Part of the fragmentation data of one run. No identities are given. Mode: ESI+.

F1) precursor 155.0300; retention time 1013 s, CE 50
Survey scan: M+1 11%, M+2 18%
**dominant, >60%** 84.0805 / 86.0963
**major, 25-60%** 68.9831 / 86.0084

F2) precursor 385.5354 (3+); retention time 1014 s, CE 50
**dominant, >60%** 228.4310
**major, 25-60%** 228.3995
**minor, 5-25%** 148.2763 / 294.2443 / 364.6238 / 688.8191

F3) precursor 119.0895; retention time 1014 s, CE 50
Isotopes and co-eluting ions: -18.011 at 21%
**dominant, >60%** 73.0841
**major, 25-60%** 66.0087 / 72.0806 / 80.8745

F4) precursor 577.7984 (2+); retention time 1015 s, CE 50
**dominant, >60%** 228.4074
**major, 25-60%** 127.0867 / 129.1023
**minor, 5-25%** 269.5229 / 328.9486 / 574.6533

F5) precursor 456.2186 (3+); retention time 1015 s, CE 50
**dominant, >60%** 228.4254
**major, 25-60%** 228.3949
**minor, 5-25%** 143.1179 / 145.0378 / 476.8363 / 485.7488

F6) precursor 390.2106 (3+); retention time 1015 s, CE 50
**dominant, >60%** 228.4230
**minor, 5-25%** 121.8525 / 129.1028 / 132.1951 / 149.9060 / 242.4744 / 244.7745 / 257.5308 / 399.5023 / 760.7483

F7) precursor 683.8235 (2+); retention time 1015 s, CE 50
**dominant, >60%** 228.4124
**minor, 5-25%** 142.1792 / 143.0815 / 143.1183 / 171.0775 / 227.3420 / 245.9454 / 265.9659 / 381.0120 / 399.6010 / 420.6301 / 485.7500 / 517.7507 / 573.2891

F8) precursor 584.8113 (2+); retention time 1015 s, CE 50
**dominant, >60%** 228.4121 / 584.8140
**major, 25-60%** 129.1024 / 137.3282 / 157.3911 / 810.4305 / 999.6186
**minor, 5-25%** 125.2206 / 890.5883

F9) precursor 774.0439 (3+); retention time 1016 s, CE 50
**dominant, >60%** 228.4319
**major, 25-60%** 228.3992
**minor, 5-25%** 160.3824 / 274.2624 / 315.9413 / 392.6536 / 752.7173 / 753.0501 / 829.2537 / 1771.6331 / 1963.6798

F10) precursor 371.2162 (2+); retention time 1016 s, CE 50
**dominant, >60%** 84.0809 / 228.4248
**major, 25-60%** 110.0713 / 228.3933
**minor, 5-25%** 129.1021 / 164.4779 / 171.3632 / 185.6606 / 323.1546

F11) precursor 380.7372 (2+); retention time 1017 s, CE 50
**dominant, >60%** 228.4177
**major, 25-60%** 84.0808
**minor, 5-25%** 126.0366 / 229.8319 / 264.7504

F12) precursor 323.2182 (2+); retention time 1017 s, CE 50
**dominant, >60%** 84.0807
**major, 25-60%** 228.4292
**minor, 5-25%** 70.5909 / 72.6214 / 107.2164 / 129.1023 / 328.0327 / 406.1830 / 436.6654 / 565.2729 / 608.4595

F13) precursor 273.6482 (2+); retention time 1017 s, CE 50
**dominant, >60%** 70.0649 / 228.4218
**major, 25-60%** 60.1759 / 110.0713 / 142.7363 / 205.6129 / 309.3679

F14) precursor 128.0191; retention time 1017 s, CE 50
**dominant, >60%** 82.0649
**major, 25-60%** 55.0540
**minor, 5-25%** 70.0653 / 100.0755

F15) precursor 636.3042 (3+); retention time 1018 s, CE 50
**dominant, >60%** 228.4272
**major, 25-60%** 803.4077
**minor, 5-25%** 228.3612 / 228.4978 / 343.3040 / 745.9620 / 1174.5453

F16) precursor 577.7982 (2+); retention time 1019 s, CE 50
**dominant, >60%** 228.4116
**major, 25-60%** 144.9045 / 185.5457

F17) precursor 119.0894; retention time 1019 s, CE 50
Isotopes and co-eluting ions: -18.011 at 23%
**dominant, >60%** 72.0807 / 73.0843
**major, 25-60%** 45.9239 / 56.0575 / 56.9639

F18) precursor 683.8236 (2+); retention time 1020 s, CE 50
**dominant, >60%** 228.4050
**major, 25-60%** 143.0817 / 143.1176 / 228.4361 / 462.0332 / 485.7433 / 517.7435 / 573.2906 / 970.4669
**minor, 5-25%** 202.9917 / 386.4513 / 740.2360

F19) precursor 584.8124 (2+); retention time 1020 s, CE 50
**dominant, >60%** 228.4176
**major, 25-60%** 129.1020 / 584.8129
**minor, 5-25%** 122.0371 / 143.5937 / 187.1089 / 374.6830 / 421.8413 / 450.7438 / 502.2197 / 866.4661

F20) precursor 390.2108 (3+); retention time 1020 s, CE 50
**dominant, >60%** 228.4179
**minor, 5-25%** 126.4762 / 142.7517 / 238.2035 / 499.8571 / 1075.4183

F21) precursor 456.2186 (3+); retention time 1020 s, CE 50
**dominant, >60%** 228.4238
**minor, 5-25%** 143.1184 / 155.7273 / 183.2496 / 189.4087 / 194.8772 / 396.3060

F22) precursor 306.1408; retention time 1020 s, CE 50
**dominant, >60%** 178.0585
**major, 25-60%** 152.0666 / 180.0620 / 280.1618
**minor, 5-25%** 123.0407 / 133.0372 / 151.0840 / 169.0946 / 228.8968 / 233.1258

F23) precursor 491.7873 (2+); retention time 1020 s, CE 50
**dominant, >60%** 228.4177
**trace, <5%** 150.3954 / 509.0174 / 598.0126 / 747.7869 / 871.7698

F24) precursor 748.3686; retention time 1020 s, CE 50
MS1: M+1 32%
**dominant, >60%** 228.4175
**minor, 5-25%** 121.7394 / 143.0813 / 167.4931 / 180.7962 / 182.3403 / 618.0504

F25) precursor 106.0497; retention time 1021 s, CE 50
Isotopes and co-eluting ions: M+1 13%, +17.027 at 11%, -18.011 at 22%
**dominant, >60%** 60.0443
**minor, 5-25%** 42.0338 / 81.0154 / 88.0396

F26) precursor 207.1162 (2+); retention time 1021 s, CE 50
**dominant, >60%** 110.0713 / 228.4030
**major, 25-60%** 55.0524 / 70.0655 / 85.5120 / 107.2213 / 176.5234 / 228.4334 / 291.3934
**minor, 5-25%** 50.2328 / 129.7817 / 212.2179

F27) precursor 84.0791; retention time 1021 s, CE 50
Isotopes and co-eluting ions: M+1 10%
**dominant, >60%** 84.0806
**minor, 5-25%** 56.0494
**trace, <5%** 42.0338 / 63.0660

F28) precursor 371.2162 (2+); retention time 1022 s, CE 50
**dominant, >60%** 228.4171
**major, 25-60%** 84.0807 / 110.0714
**minor, 5-25%** 106.9081 / 109.1188 / 129.1030 / 163.2435 / 167.0914 / 186.1167 / 281.5978 / 314.6634 / 643.4602

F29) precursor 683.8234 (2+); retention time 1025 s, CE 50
**dominant, >60%** 228.4092
**major, 25-60%** 573.2856
**minor, 5-25%** 484.2490 / 485.7414 / 881.7393 / 1034.5076

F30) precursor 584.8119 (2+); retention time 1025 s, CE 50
**dominant, >60%** 228.4085
**minor, 5-25%** 196.0956 / 228.4397 / 240.9005 / 584.8202 / 652.2308

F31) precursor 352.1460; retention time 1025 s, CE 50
**dominant, >60%** 70.0650
**major, 25-60%** 59.9844 / 61.0596 / 65.0575

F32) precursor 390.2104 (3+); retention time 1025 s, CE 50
**dominant, >60%** 228.4026 / 228.4355
**minor, 5-25%** 136.6988 / 346.8059 / 662.3496

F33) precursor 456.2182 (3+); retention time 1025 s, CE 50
**dominant, >60%** 228.4144
**minor, 5-25%** 185.4694 / 200.6188 / 228.4743 / 375.1088 / 421.0517 / 905.6470 / 1015.5997

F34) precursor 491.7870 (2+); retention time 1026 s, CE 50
**dominant, >60%** 228.4087
**major, 25-60%** 110.0719
**minor, 5-25%** 116.7136 / 120.2001 / 121.5335 / 126.1829 / 126.8045 / 157.9228 / 176.1189 / 228.4397 / 320.4724 / 369.2148 / 411.7651 / 448.5892 / 565.3093

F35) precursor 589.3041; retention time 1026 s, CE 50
**dominant, >60%** 280.1599
**major, 25-60%** 152.0672 / 306.1434
**minor, 5-25%** 132.0367 / 489.6570

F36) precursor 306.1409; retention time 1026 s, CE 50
**dominant, >60%** 178.0587
**minor, 5-25%** 133.0366 / 152.0672 / 169.0942 / 242.0775 / 280.1637

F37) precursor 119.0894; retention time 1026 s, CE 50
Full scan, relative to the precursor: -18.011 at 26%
**dominant, >60%** 72.0806 / 73.0840
**major, 25-60%** 43.4389 / 62.4786 / 64.6991 / 73.2730 / 93.4038 / 102.1828

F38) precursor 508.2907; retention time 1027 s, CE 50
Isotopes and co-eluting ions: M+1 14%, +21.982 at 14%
**dominant, >60%** 225.1267
**major, 25-60%** 58.0649 / 65.0447 / 70.0652 / 168.0697

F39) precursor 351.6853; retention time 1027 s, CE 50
**dominant, >60%** 70.0652
**major, 25-60%** 71.9053 / 86.0594 / 201.8220

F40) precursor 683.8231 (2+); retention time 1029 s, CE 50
**dominant, >60%** 228.4178
**minor, 5-25%** 213.7475 / 281.5119 / 335.1728 / 439.1965 / 468.0941 / 573.2966 / 655.6107 / 661.3634 / 742.6602

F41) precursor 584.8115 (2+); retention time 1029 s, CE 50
**dominant, >60%** 228.4208 / 584.8126
**major, 25-60%** 127.0865 / 282.5079 / 297.2595 / 332.0638 / 341.7046 / 596.6370

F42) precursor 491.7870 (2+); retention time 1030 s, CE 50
**dominant, >60%** 110.0711 / 228.4076
**major, 25-60%** 176.1188 / 197.1282 / 369.2190 / 411.7655
**minor, 5-25%** 132.4060 / 147.1442 / 159.8240 / 458.6135

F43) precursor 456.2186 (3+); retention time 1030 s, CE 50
**dominant, >60%** 228.4178
**minor, 5-25%** 161.0926 / 200.7945 / 590.8542

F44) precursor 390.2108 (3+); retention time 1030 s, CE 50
**dominant, >60%** 228.4033 / 228.4322
**major, 25-60%** 130.5814 / 222.3175 / 241.9436 / 292.4222 / 454.9411 / 687.9502

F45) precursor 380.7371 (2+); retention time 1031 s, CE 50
**dominant, >60%** 84.0808
**major, 25-60%** 79.9969 / 146.7391 / 154.7496 / 189.2996 / 228.4041 / 279.6466 / 296.4608

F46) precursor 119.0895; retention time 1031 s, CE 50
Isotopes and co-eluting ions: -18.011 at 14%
**dominant, >60%** 73.0842
**major, 25-60%** 50.0062 / 52.9688 / 68.9211

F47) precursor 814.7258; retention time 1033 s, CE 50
**dominant, >60%** 228.4182
**minor, 5-25%** 87.6282 / 110.3498 / 120.9500 / 171.4655 / 530.2971

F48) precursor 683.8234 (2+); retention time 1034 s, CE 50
**dominant, >60%** 228.4122
**minor, 5-25%** 165.0697 / 181.3817 / 583.6913 / 1143.4210

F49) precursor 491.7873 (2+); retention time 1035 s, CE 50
**dominant, >60%** 110.0714 / 197.1288 / 228.4311 / 369.2171
**major, 25-60%** 122.8955 / 176.1184 / 224.4186 / 228.4014 / 345.1042 / 355.2217 / 551.9300

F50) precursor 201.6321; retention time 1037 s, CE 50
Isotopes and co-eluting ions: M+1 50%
**dominant, >60%** 70.0650
**minor, 5-25%** 51.4508 / 60.0557 / 71.5406 / 72.8592 / 96.0011 / 117.2158

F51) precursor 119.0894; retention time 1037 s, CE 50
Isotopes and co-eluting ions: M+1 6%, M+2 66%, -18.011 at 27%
**dominant, >60%** 73.0842
**major, 25-60%** 44.3299 / 46.2794 / 79.8689 / 90.5000 / 119.0898

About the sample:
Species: Escherichia coli
Acquired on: Thermo Orbitrap Exploris 240
Material: culture supernatant
Time: 2 h
Dose: 4x MIC
Strain: clinical isolate
Data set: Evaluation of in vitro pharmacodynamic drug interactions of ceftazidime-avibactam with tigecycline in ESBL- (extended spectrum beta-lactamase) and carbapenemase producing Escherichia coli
